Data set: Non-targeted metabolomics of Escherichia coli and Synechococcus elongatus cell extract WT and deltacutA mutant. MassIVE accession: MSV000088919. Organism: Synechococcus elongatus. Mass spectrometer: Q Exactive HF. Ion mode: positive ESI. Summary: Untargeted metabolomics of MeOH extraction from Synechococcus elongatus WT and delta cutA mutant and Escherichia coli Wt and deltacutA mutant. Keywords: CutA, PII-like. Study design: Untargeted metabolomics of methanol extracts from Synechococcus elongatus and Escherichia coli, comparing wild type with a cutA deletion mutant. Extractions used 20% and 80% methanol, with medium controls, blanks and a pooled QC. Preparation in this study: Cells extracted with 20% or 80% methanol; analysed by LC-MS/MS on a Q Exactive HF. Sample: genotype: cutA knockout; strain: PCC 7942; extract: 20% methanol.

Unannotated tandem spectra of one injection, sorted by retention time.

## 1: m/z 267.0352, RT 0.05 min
73.0473 999
91.0578 820
114.0735 43
211.0267 57
225.0417 58
227.0219 117
229.0014 338
247.0120 49
248.9880 43
251.0041 71
252.9829 248
265.0193 203
267.0348 180

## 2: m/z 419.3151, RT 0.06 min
57.0705 470
64.9947 34
71.0861 999
85.1016 460
87.9553 37
149.0232 843
221.9584 61

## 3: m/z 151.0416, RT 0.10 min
73.0472 218
81.0697 269
93.0546 352
95.0859 288
100.9355 480
104.9290 207
109.0651 359
109.1013 322
151.0417 999

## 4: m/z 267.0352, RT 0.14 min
73.0473 999
91.0578 837
114.0732 33
211.0268 57
225.0423 64
227.0223 104
229.0011 351
247.0121 49
248.9869 48
251.0031 78
252.9830 249
265.0194 216
267.0348 214

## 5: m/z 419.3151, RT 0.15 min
57.0705 518
71.0861 999
85.1016 461
132.9748 33
138.0320 36
149.0232 917
177.0137 37
224.2178 46
236.1231 39
245.8372 37

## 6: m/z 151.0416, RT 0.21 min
67.0550 299
73.0475 437
81.0702 326
93.0544 602
100.9361 587
109.1007 486
151.0419 999

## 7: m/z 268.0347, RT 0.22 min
66.0962 30
66.9979 40
67.0015 31
71.0052 102
73.0474 999
74.0467 223
74.0507 112
91.0577 860
92.0563 192
92.0627 43
114.0729 50
211.0280 39
212.0276 59
220.2518 107
226.0439 37
227.0208 40
228.0214 109
229.0008 147
230.0018 321
241.9482 31
248.0109 56
249.9901 60
252.0059 104
252.9848 36
253.9829 313
266.0186 279
268.0355 268

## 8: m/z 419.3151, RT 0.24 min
57.0705 527
71.0861 999
85.1016 418
88.9096 35
149.0232 787

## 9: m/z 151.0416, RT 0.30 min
73.0474 439
75.0442 615
77.9808 321
93.0546 465
95.0853 588
100.9359 999
109.0649 328
151.0418 828

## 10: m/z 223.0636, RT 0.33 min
56.9655 187
60.9686 41
73.0472 128
91.0576 162
93.0546 53
100.9909 42
112.9912 37
119.0005 33
131.0016 393
149.0120 999
166.9852 71
167.0222 264
172.0284 74
207.0330 130
209.0112 210
213.7675 36
223.0654 369

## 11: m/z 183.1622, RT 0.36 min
57.0705 88
74.0970 999
90.9038 63
108.9142 78
116.9658 53
120.9142 97
126.9244 53
134.9296 55
138.9244 69
146.9741 74
152.9403 79
164.9843 216

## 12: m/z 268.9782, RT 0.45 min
81.0593 16
91.0574 27
131.0013 27
149.0124 28
177.0061 46
224.2316 31
253.9546 22
268.9774 999

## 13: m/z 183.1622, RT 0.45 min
57.0706 95
74.0970 999
90.9037 101
108.9141 123
116.9660 72
120.9140 125
126.9243 56
134.9293 75
138.9246 82
146.9740 94
152.9399 139
164.9404 33
164.9844 298
170.9768 43

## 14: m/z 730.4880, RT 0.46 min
74.0970 999
147.1851 166
183.1623 899
184.1629 38
185.1590 194
295.8241 38

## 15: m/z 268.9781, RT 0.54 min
73.0472 21
131.0011 25
149.0117 40
172.1433 17
177.0061 57
195.0161 37
224.2474 20
266.9984 19
268.9775 999

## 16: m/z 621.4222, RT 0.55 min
74.0970 999
147.1854 100
183.1624 492
185.1594 106
216.7701 91
303.3195 62

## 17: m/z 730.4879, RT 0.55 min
74.0970 999
147.1857 192
183.1623 984
185.1596 202
238.1507 36
280.8089 39
292.2274 81
303.3467 57
314.7350 44
611.3447 46

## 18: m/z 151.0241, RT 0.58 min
81.0704 324
95.0855 273
109.0647 294
123.0820 244
133.0348 941
151.0241 999

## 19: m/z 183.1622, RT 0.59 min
57.0706 81
74.0970 999
90.9038 98
108.9141 92
116.9661 72
120.9140 131
126.9243 74
134.9297 62
138.9243 97
146.9736 88
152.9399 150
164.9403 41
164.9844 308

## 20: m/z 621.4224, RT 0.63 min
74.0969 999
147.1852 101
183.1622 547
185.1586 123
220.2595 55
270.7570 30
462.2024 31

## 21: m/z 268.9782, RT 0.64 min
63.9856 21
73.0473 26
76.9031 15
91.0575 19
131.0013 33
149.0117 53
149.8930 19
167.0224 23
177.0066 33
195.0184 30
224.2605 30
237.9070 16
268.9773 999

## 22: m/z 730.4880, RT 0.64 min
74.0970 999
132.8311 36
147.1856 140
183.1622 945
185.1587 122
250.2657 32
294.2285 39
303.3336 75
316.3742 35

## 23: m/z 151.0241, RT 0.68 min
56.0487 262
57.0340 227
103.0245 308
105.0699 301
122.1436 242
133.0347 999
148.9731 224
151.0242 778

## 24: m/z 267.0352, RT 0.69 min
56.9647 115
73.0473 962
74.0969 105
91.0578 999
224.2351 140
229.0016 497
240.9459 247
250.9682 119
252.9844 233
265.0185 178
267.0318 197

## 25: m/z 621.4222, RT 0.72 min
74.0970 999
147.1855 105
183.1621 561
185.1603 131
221.0446 62
221.0660 34
252.2071 31
388.7953 32

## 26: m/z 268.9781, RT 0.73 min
131.0012 34
149.0120 36
177.0070 34
179.0559 16
195.0166 18
224.2433 18
268.9772 999

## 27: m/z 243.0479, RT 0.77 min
103.0244 39
133.0347 426
151.0007 628
151.0453 88
159.0502 185
168.9799 42
169.0110 526
177.0606 70
189.0604 31
192.0274 54
207.0710 999
210.9914 72

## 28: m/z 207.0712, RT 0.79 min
85.0139 60
103.0243 147
115.0242 95
121.0347 52
129.0397 36
133.0346 999
141.0394 38
147.0502 37
151.0451 316
156.0505 55
159.0501 465
171.0501 82
177.0607 222
189.0607 98
207.0712 777

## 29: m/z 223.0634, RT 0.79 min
56.9654 215
73.0473 88
91.0576 100
98.9757 48
100.9911 58
112.9910 53
131.0015 397
149.0121 999
167.0224 243
172.0277 53
207.0322 102
209.0124 120
223.0633 163

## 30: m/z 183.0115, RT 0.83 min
84.0809 61
86.9930 41
98.9779 71
104.0195 34
105.0029 32
116.9885 211
126.9736 53
126.9849 48
134.9989 555
140.1063 31
144.9833 168
153.0094 342
155.9757 34
160.0813 65
162.9937 952
172.9778 89
183.0114 999

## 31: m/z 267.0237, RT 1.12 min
67.0319 49
69.0561 52
73.0473 333
91.0579 366
119.0105 781
120.9662 999
224.2528 76
227.0232 67
229.0013 178
234.9994 103
240.9460 65
252.9842 110
265.0213 91
267.0265 99

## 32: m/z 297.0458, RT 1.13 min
51.9896 59
73.0474 99
124.0372 186
130.1252 65
136.9673 53
152.0319 678
170.0424 999
219.2799 186
266.0130 66
266.9975 102
281.0769 113
282.0583 120
282.9971 81
283.0283 334
285.0332 256

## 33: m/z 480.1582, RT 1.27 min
99.9607 48
137.0462 246
152.0566 999
180.0514 271
212.0775 649
230.2222 50

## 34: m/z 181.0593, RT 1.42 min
152.0566 921
153.0645 230
181.0593 999

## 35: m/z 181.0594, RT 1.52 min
116.9664 41
135.0998 120
138.9854 33
141.0400 36
152.0566 948
153.0645 278
181.0592 999

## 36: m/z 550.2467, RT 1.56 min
53.9326 45
164.0681 138
166.0838 93
208.0943 206
208.8149 53
238.1042 78
259.0787 263
260.1498 47
282.1310 253
291.1060 95
361.9046 53
382.2284 49
444.1830 177
518.2200 774
539.7621 55
550.2456 999

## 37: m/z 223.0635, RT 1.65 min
57.0341 50
64.9940 47
73.0472 214
91.0580 254
93.0541 44
131.0016 162
149.0122 297
152.0827 51
166.0484 999
167.0564 627
207.0325 180
209.0126 250
223.0609 368

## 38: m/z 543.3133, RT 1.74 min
70.0657 573
74.0605 87
74.0971 347
187.1076 999
217.1181 87
288.1531 75
304.9101 56
445.0932 59

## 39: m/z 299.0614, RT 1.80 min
73.0473 50
73.0707 36
108.9185 36
217.9696 104
217.9938 70
235.2895 45
266.9993 39
271.1289 41
281.0518 90
283.0290 212
285.0273 89
299.0610 999

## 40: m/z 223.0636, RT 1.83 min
56.9654 44
57.0341 45
73.0473 111
91.0577 135
96.0557 40
124.0499 58
131.0015 147
149.0118 256
152.0812 42
165.0643 30
166.0485 999
167.0220 71
167.0562 633
207.0317 127
209.0107 113
219.0840 113
223.0623 185

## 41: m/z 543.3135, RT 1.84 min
70.0657 531
74.0605 162
74.0970 299
187.1076 999
204.9553 49
220.1200 148
321.9798 56

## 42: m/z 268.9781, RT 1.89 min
73.0471 26
118.9392 24
136.0613 100
137.0458 34
137.0649 64
149.0113 32
177.0070 58
181.9773 26
216.7627 70
216.7884 133
268.9773 999

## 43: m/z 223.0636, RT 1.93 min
56.9653 109
57.0341 42
69.0013 44
73.0474 199
91.0579 217
124.0497 46
129.0065 42
131.0018 213
149.0120 549
157.0102 49
165.0645 149
166.0483 999
166.0673 262
167.0226 127
167.0561 689
207.0311 224
209.0108 229
223.0628 365

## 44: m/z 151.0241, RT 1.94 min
64.8893 183
90.0442 202
98.9846 569
103.0240 246
122.9845 382
133.0345 999
151.0242 693

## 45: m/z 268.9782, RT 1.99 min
73.0472 28
136.0617 44
149.0112 31
177.0065 58
187.8720 24
195.0142 29
244.0300 23
268.9771 999

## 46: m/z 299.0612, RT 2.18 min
73.0474 33
91.0577 32
98.8866 29
140.0016 58
158.0127 32
186.0070 32
204.0177 51
220.8071 68
225.0430 28
266.9985 55
271.0949 49
281.0507 77
283.0280 159
285.0266 59
299.0609 999

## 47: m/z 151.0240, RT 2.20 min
52.9318 302
98.9841 372
105.0444 315
109.0646 328
133.0346 999
133.0674 376
151.0240 997

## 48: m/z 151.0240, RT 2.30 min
77.0220 283
81.0705 480
95.0855 280
98.9835 315
133.0341 924
151.0239 999

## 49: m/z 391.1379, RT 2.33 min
140.0018 164
158.0123 83
186.0072 221
204.0182 169
271.0964 231
272.0800 170
299.0930 343
300.0770 87
317.1021 999

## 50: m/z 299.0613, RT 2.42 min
73.0473 41
86.8670 38
87.8903 33
131.0797 38
140.0021 118
158.0121 88
186.0071 70
204.0176 120
216.9598 276
266.9978 53
271.0966 78
281.0517 100
283.0297 182
285.0299 70
299.0611 999

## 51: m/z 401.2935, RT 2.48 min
74.0969 999
101.1191 56
109.8653 50
112.0067 56
183.1624 120
303.3387 82
